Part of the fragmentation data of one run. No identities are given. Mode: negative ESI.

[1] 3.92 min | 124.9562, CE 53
m/z | Int.
--- | ---
52.108 | 0.152
61.830 | 0.176
67.505 | 0.170
72.227 | 0.178
82.522 | 0.179
86.494 | 0.168
96.961 | 1.000

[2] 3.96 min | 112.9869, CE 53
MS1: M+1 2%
m/z | Int.
--- | ---
68.996 | 1.000
112.987 | 0.032

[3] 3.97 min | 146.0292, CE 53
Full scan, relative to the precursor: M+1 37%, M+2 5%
m/z | Int.
--- | ---
60.911 | 1.000
64.995 | 0.892

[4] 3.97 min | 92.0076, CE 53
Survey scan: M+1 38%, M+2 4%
m/z | Int.
--- | ---
54.748 | 0.708
56.613 | 0.907
66.147 | 1.000
73.253 | 0.927
86.499 | 0.934

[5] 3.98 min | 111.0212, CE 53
m/z | Int.
--- | ---
50.537 | 0.461
58.402 | 0.489
69.107 | 0.509
72.481 | 0.582
79.958 | 0.923
91.993 | 1.000

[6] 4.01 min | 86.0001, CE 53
m/z | Int.
--- | ---
56.368 | 0.089
63.159 | 0.087
82.982 | 0.101
86.000 | 1.000

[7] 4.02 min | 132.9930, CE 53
m/z | Int.
--- | ---
51.050 | 0.078
68.996 | 1.000
112.987 | 0.263

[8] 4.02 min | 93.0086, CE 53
m/z | Int.
--- | ---
65.015 | 1.000
65.999 | 0.361
85.081 | 0.321
93.011 | 0.897

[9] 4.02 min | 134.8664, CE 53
m/z | Int.
--- | ---
51.901 | 0.095
89.025 | 0.267
92.026 | 0.351
134.867 | 1.000

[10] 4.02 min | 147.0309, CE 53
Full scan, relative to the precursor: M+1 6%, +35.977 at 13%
m/z | Int.
--- | ---
57.035 | 0.530
58.959 | 0.535
107.842 | 0.564
129.021 | 1.000
129.786 | 0.530

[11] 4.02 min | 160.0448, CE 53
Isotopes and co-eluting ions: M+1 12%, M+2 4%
m/z | Int.
--- | ---
60.078 | 0.475
91.993 | 1.000
94.131 | 0.487
100.112 | 0.508
144.876 | 0.634

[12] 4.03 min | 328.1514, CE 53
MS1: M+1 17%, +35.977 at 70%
m/z | Int.
--- | ---
74.025 | 0.433
91.988 | 1.000
91.994 | 0.672
93.019 | 0.384
158.937 | 0.424
162.935 | 0.474

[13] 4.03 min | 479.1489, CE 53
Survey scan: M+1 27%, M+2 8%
m/z | Int.
--- | ---
51.004 | 0.118
52.028 | 0.117
79.958 | 1.000
80.966 | 0.290
89.001 | 0.123
91.990 | 0.771
100.140 | 0.137
114.105 | 0.139
150.199 | 0.146
343.685 | 0.158
460.135 | 0.160
479.150 | 0.518

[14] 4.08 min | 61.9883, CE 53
m/z | Int.
--- | ---
61.988 | 1.000

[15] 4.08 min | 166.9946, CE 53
m/z | Int.
--- | ---
60.657 | 0.256
68.996 | 1.000
102.310 | 0.279
112.426 | 0.349
134.452 | 0.320
141.443 | 0.286

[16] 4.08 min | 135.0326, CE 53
m/z | Int.
--- | ---
65.014 | 0.379
72.990 | 0.312
84.044 | 0.324
89.025 | 0.545
91.991 | 0.697
92.026 | 1.000
135.033 | 0.826

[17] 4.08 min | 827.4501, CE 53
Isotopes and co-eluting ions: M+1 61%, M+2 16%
m/z | Int.
--- | ---
78.043 | 0.038
79.958 | 1.000
80.966 | 0.181
91.989 | 0.077
91.994 | 0.080
106.982 | 0.107
120.007 | 0.038
124.009 | 0.080
498.289 | 0.594
780.102 | 0.050

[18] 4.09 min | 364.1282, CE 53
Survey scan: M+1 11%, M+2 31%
m/z | Int.
--- | ---
73.044 | 0.700
155.082 | 0.873
194.797 | 1.000
279.051 | 0.784
350.309 | 0.821

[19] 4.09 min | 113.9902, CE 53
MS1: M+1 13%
m/z | Int.
--- | ---
50.482 | 0.718
51.832 | 0.715
70.000 | 0.923
91.991 | 1.000
105.234 | 0.979

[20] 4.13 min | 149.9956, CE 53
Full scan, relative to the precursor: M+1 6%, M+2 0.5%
m/z | Int.
--- | ---
51.189 | 0.291
60.177 | 0.362
68.381 | 0.374
72.183 | 0.489
76.674 | 0.388
91.989 | 0.416
106.006 | 0.553
147.381 | 0.409
149.996 | 1.000

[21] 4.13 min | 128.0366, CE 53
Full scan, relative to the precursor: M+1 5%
m/z | Int.
--- | ---
60.038 | 0.110
74.826 | 0.135
78.287 | 0.115
79.602 | 0.123
84.519 | 0.131
120.395 | 0.125
128.037 | 1.000

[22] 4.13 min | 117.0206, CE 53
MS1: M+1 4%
m/z | Int.
--- | ---
60.316 | 0.063
73.030 | 1.000
73.389 | 0.060
100.411 | 0.069
110.263 | 0.061
117.021 | 0.130

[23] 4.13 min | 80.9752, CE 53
m/z | Int.
--- | ---
50.753 | 0.848
57.478 | 0.830
58.372 | 1.000
70.809 | 0.833
72.421 | 0.775

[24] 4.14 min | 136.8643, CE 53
m/z | Int.
--- | ---
51.430 | 0.409
74.008 | 0.550
75.390 | 0.465
84.443 | 0.454
108.957 | 0.589
136.865 | 1.000

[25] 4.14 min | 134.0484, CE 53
m/z | Int.
--- | ---
51.770 | 0.316
74.868 | 0.361
83.669 | 0.369
86.693 | 0.449
91.992 | 1.000
123.742 | 0.441
130.070 | 0.404
134.049 | 0.484

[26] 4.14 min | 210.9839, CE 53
m/z | Int.
--- | ---
75.087 | 0.233
79.053 | 0.228
91.990 | 1.000
111.004 | 0.232
174.803 | 0.243

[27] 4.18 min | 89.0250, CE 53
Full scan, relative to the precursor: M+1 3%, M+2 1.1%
m/z | Int.
--- | ---
51.015 | 0.014
54.979 | 0.016
71.014 | 0.037
87.010 | 0.021
89.025 | 1.000

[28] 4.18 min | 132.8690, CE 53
m/z | Int.
--- | ---
67.928 | 0.113
68.996 | 1.000
75.018 | 0.109
80.083 | 0.111
91.991 | 0.615
96.125 | 0.106
112.987 | 0.113
125.031 | 0.114
132.869 | 0.936

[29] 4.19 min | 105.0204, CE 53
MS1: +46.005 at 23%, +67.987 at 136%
m/z | Int.
--- | ---
59.014 | 0.264
72.993 | 0.253
82.964 | 0.255
85.026 | 0.261
91.992 | 1.000
105.021 | 0.543

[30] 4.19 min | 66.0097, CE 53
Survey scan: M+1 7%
m/z | Int.
--- | ---
52.600 | 0.024
62.134 | 0.028
64.393 | 0.023
64.459 | 0.029
66.010 | 1.000

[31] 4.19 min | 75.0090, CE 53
m/z | Int.
--- | ---
65.321 | 0.296
69.531 | 0.286
75.009 | 1.000

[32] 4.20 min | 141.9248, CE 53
m/z | Int.
--- | ---
60.900 | 0.321
86.070 | 0.406
91.990 | 0.382
99.927 | 1.000

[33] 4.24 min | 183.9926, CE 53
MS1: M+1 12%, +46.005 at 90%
m/z | Int.
--- | ---
60.005 | 0.042
68.996 | 1.000
69.999 | 0.495
70.058 | 0.051
70.959 | 0.044
91.991 | 0.089
112.987 | 0.084
113.990 | 0.138

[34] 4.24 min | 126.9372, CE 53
m/z | Int.
--- | ---
57.408 | 0.392
70.694 | 0.342
82.947 | 1.000
91.988 | 0.845
91.994 | 0.591
93.445 | 0.368

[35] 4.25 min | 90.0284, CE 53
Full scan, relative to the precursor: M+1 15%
m/z | Int.
--- | ---
52.187 | 0.881
52.348 | 0.954
68.604 | 1.000

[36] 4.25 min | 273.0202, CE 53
m/z | Int.
--- | ---
53.917 | 0.594
68.996 | 1.000
85.087 | 0.762
245.766 | 0.690

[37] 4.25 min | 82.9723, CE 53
m/z | Int.
--- | ---
51.452 | 1.000
79.384 | 0.909

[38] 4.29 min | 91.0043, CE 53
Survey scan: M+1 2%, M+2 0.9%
m/z | Int.
--- | ---
61.834 | 0.910
62.167 | 1.000
68.186 | 0.990

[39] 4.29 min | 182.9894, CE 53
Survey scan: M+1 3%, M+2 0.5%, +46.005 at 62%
m/z | Int.
--- | ---
68.996 | 1.000
112.987 | 0.228

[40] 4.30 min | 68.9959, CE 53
m/z | Int.
--- | ---
57.012 | 1.000

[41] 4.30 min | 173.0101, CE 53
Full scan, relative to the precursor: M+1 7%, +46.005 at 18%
m/z | Int.
--- | ---
65.701 | 0.174
67.448 | 0.206
69.242 | 0.206
71.156 | 0.207
77.683 | 0.228
90.399 | 0.250
91.991 | 1.000
93.529 | 0.232
110.577 | 0.223
113.493 | 0.262
123.230 | 0.266

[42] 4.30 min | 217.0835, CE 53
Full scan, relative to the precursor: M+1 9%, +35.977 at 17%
m/z | Int.
--- | ---
72.944 | 0.862
91.991 | 1.000
101.016 | 0.958
198.083 | 0.976
201.885 | 0.913

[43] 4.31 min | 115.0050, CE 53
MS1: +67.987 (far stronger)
m/z | Int.
--- | ---
72.975 | 0.976
91.008 | 0.912
96.546 | 1.000

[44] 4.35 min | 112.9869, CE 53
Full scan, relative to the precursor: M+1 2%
m/z | Int.
--- | ---
68.996 | 1.000
112.987 | 0.045

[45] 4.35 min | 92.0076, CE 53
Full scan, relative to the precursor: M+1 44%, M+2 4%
m/z | Int.
--- | ---
62.542 | 0.720
72.969 | 0.771
75.383 | 1.000

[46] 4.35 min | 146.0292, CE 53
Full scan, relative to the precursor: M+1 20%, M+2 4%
m/z | Int.
--- | ---
85.875 | 0.318
91.062 | 0.285
91.988 | 0.653
91.994 | 1.000

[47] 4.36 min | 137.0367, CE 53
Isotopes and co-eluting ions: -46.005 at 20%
m/z | Int.
--- | ---
54.390 | 0.155
93.047 | 1.000

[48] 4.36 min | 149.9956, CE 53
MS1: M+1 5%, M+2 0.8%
m/z | Int.
--- | ---
53.946 | 0.887
54.989 | 0.753
56.054 | 0.789
136.929 | 1.000

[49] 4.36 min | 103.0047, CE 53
m/z | Int.
--- | ---
51.975 | 0.941
54.600 | 0.780
71.553 | 0.901
71.729 | 0.846
73.927 | 1.000
85.937 | 0.995
91.790 | 0.937
95.672 | 0.826

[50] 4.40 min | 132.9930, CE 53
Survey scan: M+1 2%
m/z | Int.
--- | ---
59.956 | 0.076
68.996 | 1.000
91.991 | 0.104
122.020 | 0.103

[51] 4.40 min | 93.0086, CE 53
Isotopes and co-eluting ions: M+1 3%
m/z | Int.
--- | ---
60.576 | 0.303
62.804 | 0.299
65.015 | 1.000
66.540 | 0.327
75.612 | 0.373
93.010 | 0.667

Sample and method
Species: Mus musculus
Mass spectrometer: Thermo Q Exactive Orbitrap
Material: duodenum intestinal content
Time: 4 h after injection
Treatment: vehicle (saline)
Sample: sample source: Intestinal content; chromatography: HILIC; Merck SeQuant ZIC-HILIC (150 x 2.1 mm, 5 µm); treatment group: Vehicle
Project: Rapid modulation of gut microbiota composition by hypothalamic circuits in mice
